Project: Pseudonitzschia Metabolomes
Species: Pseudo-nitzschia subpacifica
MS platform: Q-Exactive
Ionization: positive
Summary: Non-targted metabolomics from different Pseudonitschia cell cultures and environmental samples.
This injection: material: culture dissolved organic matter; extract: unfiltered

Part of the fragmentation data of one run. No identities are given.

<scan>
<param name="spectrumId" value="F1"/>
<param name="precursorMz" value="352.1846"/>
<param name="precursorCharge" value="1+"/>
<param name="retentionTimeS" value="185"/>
<masses>266.1838 308.1940 334.2010</masses>
<heights>100 56 1</heights>
</scan>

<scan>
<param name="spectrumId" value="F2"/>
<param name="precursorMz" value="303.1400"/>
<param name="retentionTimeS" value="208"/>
<masses>123.0801 217.1050 245.0997 271.1097 303.1407</masses>
<heights>1 30 13 1 100</heights>
</scan>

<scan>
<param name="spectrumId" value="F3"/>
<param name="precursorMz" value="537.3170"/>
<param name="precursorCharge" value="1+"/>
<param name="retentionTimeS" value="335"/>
<masses>95.0852 209.9272 330.1738 493.3276 537.3247</masses>
<heights>4 3 4 24 100</heights>
</scan>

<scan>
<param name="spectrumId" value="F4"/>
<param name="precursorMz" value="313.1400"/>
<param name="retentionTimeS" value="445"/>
<masses>91.0542 271.1514 313.1428</masses>
<heights>16 60 100</heights>
</scan>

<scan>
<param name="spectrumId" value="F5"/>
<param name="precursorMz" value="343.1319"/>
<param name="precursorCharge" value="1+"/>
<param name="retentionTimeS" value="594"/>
<masses>81.0703 83.0856 95.0862 96.8537 109.0650 109.1013 111.0810 115.0756 119.0854 121.1013 123.0806 123.1168 133.1007 135.1172 137.0956 145.1015 251.2006 343.1322</masses>
<heights>3 2 4 1 2 3 2 3 2 3 2 2 2 2 1 2 2 100</heights>
</scan>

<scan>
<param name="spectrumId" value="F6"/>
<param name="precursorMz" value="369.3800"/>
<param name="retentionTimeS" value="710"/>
<masses>86.0967 324.3261 369.3839</masses>
<heights>2 100 56</heights>
</scan>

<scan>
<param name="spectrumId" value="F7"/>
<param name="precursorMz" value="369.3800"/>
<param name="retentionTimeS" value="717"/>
<masses>86.0965 324.3261 369.3839</masses>
<heights>3 100 59</heights>
</scan>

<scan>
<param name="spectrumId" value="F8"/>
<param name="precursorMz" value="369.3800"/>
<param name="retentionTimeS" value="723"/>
<masses>86.0965 95.0854 324.3261 369.3840</masses>
<heights>2 1 100 64</heights>
</scan>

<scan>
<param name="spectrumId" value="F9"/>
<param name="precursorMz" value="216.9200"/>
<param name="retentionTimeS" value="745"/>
<masses>80.9481 90.9767 107.9669</masses>
<heights>100 28 2</heights>
</scan>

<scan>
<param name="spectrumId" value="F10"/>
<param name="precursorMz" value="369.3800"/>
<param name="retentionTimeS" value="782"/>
<masses>86.0965 324.3260 369.3839</masses>
<heights>2 100 61</heights>
</scan>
